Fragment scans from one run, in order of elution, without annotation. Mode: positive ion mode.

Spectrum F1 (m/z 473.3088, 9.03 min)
MAJOR (above 15% of base peak): 311.2945 312.2962 473.3111
MINOR (below 15%): 109.1005 129.0923 133.0829 134.9991 146.0251 177.1089 200.9517 249.2577 267.2680 313.2997 471.3254

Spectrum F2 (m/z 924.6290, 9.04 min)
MAJOR (above 15% of base peak): 924.6313
MINOR (below 15%): 311.2905

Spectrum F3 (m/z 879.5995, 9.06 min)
MAJOR (above 15% of base peak): 879.5997
MINOR (below 15%): 312.3021

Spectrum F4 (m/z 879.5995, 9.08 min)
MAJOR (above 15% of base peak): 879.6010

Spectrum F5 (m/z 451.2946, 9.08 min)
MAJOR (above 15% of base peak): 90.0612 111.1152 115.0760 133.0844 255.0771 275.9575 311.2946 312.2725 312.2933 313.2927 407.3115 451.2937

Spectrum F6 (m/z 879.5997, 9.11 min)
MAJOR (above 15% of base peak): 879.6013
MINOR (below 15%): 311.2923

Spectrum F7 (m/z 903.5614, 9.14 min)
MAJOR (above 15% of base peak): 311.2932 312.2997 835.5711 836.5851
MINOR (below 15%): 87.0432 133.0904 177.1142 219.1167 267.1782 267.2806 355.3254 570.6861 596.2610 837.5778 838.5894

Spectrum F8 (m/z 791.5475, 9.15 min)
MAJOR (above 15% of base peak): 791.5469

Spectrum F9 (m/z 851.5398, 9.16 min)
MAJOR (above 15% of base peak): 791.5443 792.5630 793.5543 851.5508
MINOR (below 15%): 226.9376 269.8521 311.2932 340.9125 483.2542 757.0460 849.5179

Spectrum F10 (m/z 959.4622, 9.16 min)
MAJOR (above 15% of base peak): 791.5496 792.5623 793.5487
MINOR (below 15%): 836.5876 849.5125

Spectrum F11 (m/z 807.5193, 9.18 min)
MAJOR (above 15% of base peak): 747.5251 748.5339 807.5201
MINOR (below 15%): 80.9472 177.1233 311.2976 404.1765 749.5314

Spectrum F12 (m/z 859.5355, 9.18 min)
MAJOR (above 15% of base peak): 311.2938 312.3053 791.5458 792.5468 793.5602
MINOR (below 15%): 133.0865 163.1515 175.0387 177.1106 216.9255 547.2668 747.5461

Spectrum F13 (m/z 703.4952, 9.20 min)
MAJOR (above 15% of base peak): 703.4975
MINOR (below 15%): 313.3100

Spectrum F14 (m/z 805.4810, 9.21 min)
MAJOR (above 15% of base peak): 747.5232 748.5301
MINOR (below 15%): 117.0916 184.8916 749.5089 805.4690

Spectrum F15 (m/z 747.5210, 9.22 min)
MAJOR (above 15% of base peak): 747.5220

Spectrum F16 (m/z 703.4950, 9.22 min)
MAJOR (above 15% of base peak): 703.4959

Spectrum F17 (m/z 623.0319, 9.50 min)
MAJOR (above 15% of base peak): 393.9729 475.9941 477.9864 540.0040 558.0134 623.0284
MINOR (below 15%): 125.9927 287.9440 289.9427 291.9409 331.9554 351.9580 353.9579 373.9691 391.9706 395.9654 413.9756 414.9720 415.9712 455.9862 457.9839 478.9866 541.0112

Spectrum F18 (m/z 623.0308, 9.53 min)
MAJOR (above 15% of base peak): 393.9703 415.9709 455.9894 475.9940 477.9895 540.0067 558.0141 623.0308
MINOR (below 15%): 289.9445 290.9243 291.9394 309.9546 331.9548 351.9607 353.9564 373.9652 413.9766 457.9817 478.9860 541.0136

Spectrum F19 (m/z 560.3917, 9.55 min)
MAJOR (above 15% of base peak): 236.1293 254.1383 388.2528 500.3675 560.3904
MINOR (below 15%): 107.0476 121.1002 138.1276 145.0960 149.0622 162.1200 184.8966 190.1246 191.1337 208.1360 216.1001 218.1229 237.1326 255.1397 264.0434 271.1763 273.1523 274.1037 276.1250 333.1737 335.1114 336.1491 386.2309 389.2449 448.2682 449.2650 501.3715 501.4209 502.3864 557.4363

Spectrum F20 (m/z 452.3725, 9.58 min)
MAJOR (above 15% of base peak): 301.1420 413.2655
MINOR (below 15%): 136.1139 155.1072 173.1597 189.0192 191.0661 228.1205 414.2654

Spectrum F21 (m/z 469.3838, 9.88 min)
MAJOR (above 15% of base peak): 469.3816
MINOR (below 15%): 149.0288 247.0135 259.1478

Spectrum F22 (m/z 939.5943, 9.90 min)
MAJOR (above 15% of base peak): 939.5929
MINOR (below 15%): 431.7100

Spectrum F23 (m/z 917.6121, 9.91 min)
MAJOR (above 15% of base peak): 415.1756 416.1703 471.2398 472.2473 527.2976 528.3105 563.2286 581.2383 619.2890 637.2976 638.2977 675.3526 693.3629 731.4214
MINOR (below 15%): 149.0597 203.1028 417.1762 489.2375 529.3056 564.2363 582.2347 583.2452 583.3548 620.2886 639.3267 639.4289 676.3649 694.3667 733.4167 749.4219 750.4206 787.4933

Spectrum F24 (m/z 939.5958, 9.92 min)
MAJOR (above 15% of base peak): 939.5908
MINOR (below 15%): 471.2345 639.3220

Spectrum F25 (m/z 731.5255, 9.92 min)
MAJOR (above 15% of base peak): 731.5256
MINOR (below 15%): 109.0985 194.9937 729.5131

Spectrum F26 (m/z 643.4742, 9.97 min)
MAJOR (above 15% of base peak): 643.4744
MINOR (below 15%): 107.9679 139.0477 148.9140 162.0601 255.2375 304.9835 315.1266

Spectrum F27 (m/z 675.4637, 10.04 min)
MAJOR (above 15% of base peak): 673.5236 675.4636
MINOR (below 15%): 97.1054 104.0693 117.0877 118.0902 137.1011 166.0971 176.0459 179.1019 181.0955 190.8952 200.8561 207.1362 211.0308 237.1071 250.1382 251.0950 284.2802 284.8159 293.1740 294.1288 312.1485 335.2168 344.7697 353.7994 362.2034 367.2023 383.2184 421.2761 423.2239 489.3756 508.3577 537.5010 560.4985 636.3498

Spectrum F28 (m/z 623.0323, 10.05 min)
MAJOR (above 15% of base peak): 393.9699 455.9857 475.9926 477.9900 540.0053 558.0164 623.0322
MINOR (below 15%): 287.9472 289.9449 290.9268 291.9410 331.9533 333.9493 351.9586 353.9543 354.9394 373.9640 395.9662 413.9777 415.9713 416.9609 457.9871 478.9803 541.0089

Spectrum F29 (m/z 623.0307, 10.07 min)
MAJOR (above 15% of base peak): 393.9709 455.9900 475.9943 477.9904 540.0068 558.0186 623.0320
MINOR (below 15%): 287.9504 289.9447 290.9306 331.9553 351.9597 353.9545 373.9637 413.9781 415.9753 457.9841 478.9875 541.0101 559.0239

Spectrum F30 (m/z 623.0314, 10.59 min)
MAJOR (above 15% of base peak): 393.9707 455.9886 475.9949 477.9894 540.0056 558.0168 623.0314
MINOR (below 15%): 125.9914 289.9441 329.9580 331.9556 351.9578 413.9777 415.9730 457.9869 478.9829 541.0118 602.0238

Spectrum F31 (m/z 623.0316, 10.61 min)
MAJOR (above 15% of base peak): 393.9706 455.9898 475.9939 477.9896 540.0067 558.0169 623.0315
MINOR (below 15%): 287.9455 289.9440 290.9263 291.9415 329.9578 331.9558 351.9622 353.9585 373.9628 413.9782 415.9727 457.9859 478.9906 541.0067 559.0233

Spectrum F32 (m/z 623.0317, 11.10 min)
MAJOR (above 15% of base peak): 455.9890 475.9961 477.9905 540.0089 558.0178 623.0338
MINOR (below 15%): 269.9369 287.9444 289.9473 291.9436 331.9547 333.9523 351.9601 353.9583 393.9678 395.9671 413.9736 415.9727 457.9812 478.9872 541.0046 559.0135

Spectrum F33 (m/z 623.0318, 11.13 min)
MAJOR (above 15% of base peak): 393.9695 415.9730 455.9875 475.9932 477.9873 540.0067 558.0138 623.0336
MINOR (below 15%): 245.9384 287.9495 289.9428 290.9319 291.9369 311.9468 329.9583 331.9571 333.9456 351.9617 353.9547 373.9647 394.9790 395.9648 413.9766 457.9847 478.9961 541.0116

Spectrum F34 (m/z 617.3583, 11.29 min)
MAJOR (above 15% of base peak): 170.1154 219.1754 220.1778 312.3056 313.0671 335.1502 336.1249 337.1308 338.1142 351.1263 354.1230 356.1445 465.7192 540.0019 540.9792 615.4514 615.5811

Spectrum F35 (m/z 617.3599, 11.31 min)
MAJOR (above 15% of base peak): 219.1729 220.1757 259.1789 335.1138 336.1239 338.1140 339.1145 354.1249 355.1184 615.4468 615.5797
MINOR (below 15%): 119.9415 351.1266 353.1245 356.1251 358.1299 614.2524

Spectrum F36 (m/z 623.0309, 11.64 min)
MAJOR (above 15% of base peak): 331.9587 413.9785 455.9868 457.9785 475.9957 477.9946 540.0074 558.0172 623.0325
MINOR (below 15%): 167.9988 191.9572 204.9727 246.9275 262.8531 263.0430 269.9312 285.9514 288.9879 289.9400 290.0063 290.9186 291.9326 311.0046 312.0129 329.9569 335.9818 351.9603 393.9722 395.0154 415.9733 416.9815 476.9968 541.0070 541.0425 559.0198 621.4310

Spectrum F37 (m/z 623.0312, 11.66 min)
MAJOR (above 15% of base peak): 331.9465 393.9705 455.9892 475.9940 477.9889 540.0059 541.0032 558.0251 623.0359
MINOR (below 15%): 127.9847 131.0026 142.0174 168.9768 183.9379 228.9701 234.1598 285.9452 287.9495 289.9841 290.9280 292.9105 327.0864 333.9419 352.9355 353.9578 354.9355 373.2412 374.9376 413.9754 415.9797 435.9856 457.9979 478.9680 479.0033 494.0057 519.9979

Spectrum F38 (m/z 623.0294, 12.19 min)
MAJOR (above 15% of base peak): 188.0298 217.0082 217.0844 218.0851 269.9390 331.9685 355.0429 456.0089 457.9956 477.9821 540.0024 558.0077 623.0369

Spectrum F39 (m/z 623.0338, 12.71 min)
MAJOR (above 15% of base peak): 156.0115 158.9670 176.0647 200.9461 210.0483 217.0507 232.9238 312.0222 349.9473 354.9824 413.9786 477.9883 539.9981 558.0143 623.0415

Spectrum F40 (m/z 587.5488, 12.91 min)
MAJOR (above 15% of base peak): 587.5477
MINOR (below 15%): 172.0298 175.0354 176.0674 217.0523 337.0446 416.1465 449.1095

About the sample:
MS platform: maXis
Treatment: Tyrosocholic acid
Setting: bioreactor
Time: 0 h
Project: Bile Acid Bioreactor Samples
